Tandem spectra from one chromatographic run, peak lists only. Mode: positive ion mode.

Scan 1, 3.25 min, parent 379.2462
mz[61.0506] = 5, mz[64.0712] = 4, mz[68.9673] = 5, mz[89.0598] = 12, mz[111.0805] = 6, mz[133.0862] = 7, mz[215.1785] = 6, mz[259.1704] = 6, mz[287.1639] = 9, mz[305.1775] = 6, mz[333.1690] = 13, mz[361.1634] = 6, mz[379.2473] = 100

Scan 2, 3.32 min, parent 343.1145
mz[114.0359] = 2, mz[195.8302] = 2, mz[202.2396] = 2, mz[213.9629] = 2, mz[245.2158] = 2, mz[251.1672] = 2, mz[294.2066] = 2, mz[325.1156] = 6, mz[343.1160] = 100

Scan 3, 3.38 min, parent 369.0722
mz[56.9653] = 7, mz[80.9684] = 3, mz[103.8773] = 3, mz[194.0797] = 3, mz[195.0286] = 4, mz[197.0488] = 5, mz[209.0785] = 8, mz[219.0320] = 4, mz[231.0328] = 12, mz[237.0434] = 8, mz[247.7630] = 3, mz[249.0434] = 38, mz[267.0540] = 10, mz[299.0960] = 8, mz[307.0627] = 3, mz[317.1053] = 9, mz[325.0359] = 6, mz[325.0746] = 94, mz[326.0791] = 6, mz[343.0858] = 100, mz[344.0901] = 10, mz[351.0531] = 4, mz[361.0980] = 7

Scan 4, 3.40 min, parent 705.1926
mz[231.9984] = 2, mz[257.0475] = 2, mz[258.9930] = 2, mz[267.1025] = 4, mz[295.0962] = 3, mz[331.0915] = 14, mz[340.3747] = 2, mz[355.0773] = 3, mz[375.0819] = 100, mz[376.0855] = 14, mz[440.0599] = 2, mz[492.1060] = 3

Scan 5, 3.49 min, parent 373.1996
mz[51.3834] = 5, mz[61.1362] = 5, mz[105.6973] = 5, mz[122.3080] = 5, mz[137.0595] = 6, mz[327.0324] = 17, mz[373.1992] = 100

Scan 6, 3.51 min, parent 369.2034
mz[126.0910] = 3, mz[152.0708] = 23, mz[166.0866] = 4, mz[194.0813] = 100, mz[195.0843] = 6, mz[209.0792] = 3, mz[212.0920] = 73, mz[213.0953] = 4

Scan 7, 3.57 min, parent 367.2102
mz[78.0227] = 4, mz[81.0703] = 5, mz[89.9262] = 4, mz[89.9901] = 4, mz[97.0652] = 6, mz[141.1568] = 5, mz[152.9056] = 4, mz[165.2022] = 4, mz[200.8764] = 5, mz[236.0599] = 5, mz[255.7491] = 5, mz[267.0594] = 10, mz[331.1920] = 8, mz[333.8455] = 5, mz[349.2004] = 11, mz[367.2100] = 100

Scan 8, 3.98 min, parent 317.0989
mz[63.0142] = 10, mz[72.0455] = 10, mz[120.9682] = 12, mz[149.0964] = 13, mz[199.1629] = 13, mz[267.1669] = 13, mz[299.1021] = 59, mz[317.0977] = 100

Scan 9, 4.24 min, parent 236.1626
mz[84.9599] = 17, mz[93.0703] = 6, mz[95.0852] = 7, mz[103.0154] = 6, mz[109.1014] = 6, mz[121.1009] = 8, mz[212.2202] = 6, mz[230.9578] = 16, mz[232.8676] = 6, mz[236.1621] = 100

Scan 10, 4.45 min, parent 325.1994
mz[64.9779] = 8, mz[81.0702] = 8, mz[93.0700] = 7, mz[95.0859] = 7, mz[105.0554] = 7, mz[123.0420] = 8, mz[129.0065] = 6, mz[135.1168] = 8, mz[189.8051] = 6, mz[209.0788] = 10, mz[237.1092] = 13, mz[307.2421] = 9, mz[308.8361] = 6, mz[325.1995] = 100

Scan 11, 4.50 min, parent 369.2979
mz[50.0392] = 5, mz[121.8521] = 7, mz[123.0421] = 12, mz[151.9707] = 8, mz[158.8584] = 9, mz[169.9372] = 9, mz[181.0835] = 10, mz[197.7693] = 7, mz[209.0790] = 24, mz[237.1112] = 7, mz[287.1166] = 12, mz[295.1517] = 9, mz[305.0877] = 9, mz[305.1217] = 9, mz[349.2854] = 7, mz[369.2982] = 100

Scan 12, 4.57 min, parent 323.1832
mz[81.0324] = 5, mz[84.0276] = 6, mz[222.1859] = 8, mz[235.1302] = 10, mz[289.2445] = 8, mz[311.1039] = 7, mz[323.1832] = 100

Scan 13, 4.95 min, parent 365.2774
mz[81.0552] = 22, mz[126.0526] = 97, mz[198.2050] = 26, mz[240.2325] = 80, mz[256.3095] = 26, mz[262.2145] = 83, mz[307.2720] = 100

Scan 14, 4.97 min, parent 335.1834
mz[57.8948] = 2, mz[262.9815] = 3, mz[335.1836] = 100

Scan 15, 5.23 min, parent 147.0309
mz[64.9277] = 3, mz[91.0544] = 2, mz[97.0078] = 4, mz[119.0492] = 2, mz[119.0857] = 2, mz[122.0193] = 7, mz[123.9645] = 18, mz[124.0151] = 100, mz[130.0289] = 2, mz[142.0258] = 14, mz[147.0311] = 5

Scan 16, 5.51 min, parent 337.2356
mz[54.0807] = 5, mz[64.9779] = 10, mz[289.9726] = 8, mz[324.9020] = 8, mz[337.2355] = 100

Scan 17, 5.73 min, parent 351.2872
mz[64.9523] = 2, mz[79.0548] = 3, mz[89.9030] = 2, mz[123.0414] = 2, mz[179.0673] = 2, mz[237.1121] = 3, mz[293.1360] = 5, mz[351.2875] = 100

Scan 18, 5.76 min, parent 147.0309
mz[64.9278] = 4, mz[91.0544] = 2, mz[97.0078] = 3, mz[105.0701] = 3, mz[105.9539] = 2, mz[119.0857] = 7, mz[122.0195] = 6, mz[123.9645] = 24, mz[124.0151] = 100, mz[130.0290] = 2, mz[142.0257] = 13, mz[147.0312] = 5

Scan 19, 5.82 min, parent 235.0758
mz[50.0583] = 2, mz[98.1291] = 2, mz[123.0816] = 2, mz[157.1458] = 2, mz[169.1928] = 2, mz[189.0429] = 6, mz[194.1345] = 2, mz[201.0954] = 4, mz[207.0802] = 3, mz[210.1013] = 2, mz[230.9576] = 3, mz[235.0754] = 100

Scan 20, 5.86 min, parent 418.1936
mz[56.9653] = 13, mz[79.9367] = 6, mz[82.0202] = 5, mz[119.0851] = 9, mz[136.0750] = 5, mz[161.1511] = 6, mz[170.9636] = 14, mz[188.9738] = 11, mz[295.1954] = 19, mz[299.1908] = 38, mz[300.1928] = 6, mz[313.2058] = 13, mz[317.1995] = 18, mz[359.1554] = 7, mz[377.1678] = 68, mz[395.1775] = 100, mz[396.1822] = 17

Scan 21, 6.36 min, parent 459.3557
mz[64.9779] = 12, mz[123.0415] = 27, mz[137.0565] = 13, mz[170.1985] = 13, mz[285.1899] = 16, mz[459.3552] = 100

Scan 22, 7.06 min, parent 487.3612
mz[55.9348] = 5, mz[80.8802] = 6, mz[104.0048] = 6, mz[118.0501] = 6, mz[123.0414] = 10, mz[487.3609] = 100

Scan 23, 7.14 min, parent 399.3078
mz[57.0352] = 4, mz[64.9779] = 12, mz[70.0190] = 4, mz[115.8971] = 4, mz[123.0420] = 9, mz[244.7261] = 6, mz[262.9231] = 6, mz[293.6989] = 5, mz[399.3089] = 100

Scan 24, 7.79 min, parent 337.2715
mz[64.9778] = 32, mz[109.1012] = 5, mz[123.0416] = 7, mz[125.0211] = 8, mz[189.0059] = 6, mz[200.9524] = 7, mz[223.0956] = 5, mz[249.1459] = 5, mz[337.2716] = 100

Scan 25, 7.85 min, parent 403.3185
mz[50.7396] = 6, mz[54.6146] = 5, mz[60.8723] = 5, mz[70.8654] = 6, mz[73.8395] = 7, mz[80.4638] = 5, mz[84.1617] = 6, mz[87.5378] = 6, mz[114.5400] = 6, mz[153.8916] = 6, mz[171.1390] = 14, mz[403.3195] = 100

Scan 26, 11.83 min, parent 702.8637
mz[90.9768] = 53, mz[158.9644] = 64, mz[226.9519] = 100, mz[294.9391] = 5, mz[362.9262] = 11, mz[430.9140] = 2

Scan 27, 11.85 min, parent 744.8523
mz[64.9779] = 49, mz[90.9769] = 9, mz[150.1394] = 3, mz[158.9644] = 4, mz[200.9525] = 100, mz[226.9517] = 5, mz[284.0123] = 3, mz[336.9276] = 22, mz[404.9177] = 6, mz[685.4589] = 3, mz[736.9903] = 3

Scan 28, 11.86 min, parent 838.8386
mz[90.9769] = 39, mz[107.1149] = 5, mz[112.0695] = 5, mz[158.9645] = 43, mz[176.9742] = 5, mz[226.9520] = 100, mz[362.9261] = 15, mz[430.9169] = 7

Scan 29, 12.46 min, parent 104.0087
mz[60.9870] = 7, mz[62.9296] = 3, mz[78.9974] = 19, mz[84.9600] = 3, mz[97.0078] = 100, mz[99.0034] = 6

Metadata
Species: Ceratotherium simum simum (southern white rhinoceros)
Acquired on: Q Exactive
Material: feces
Method: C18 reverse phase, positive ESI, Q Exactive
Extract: methanol-water (1:1)
Sex: female
Health: healthy
Data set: SD Zoo - Rhino fecal samples 2019
Keywords: Rhino, fecal
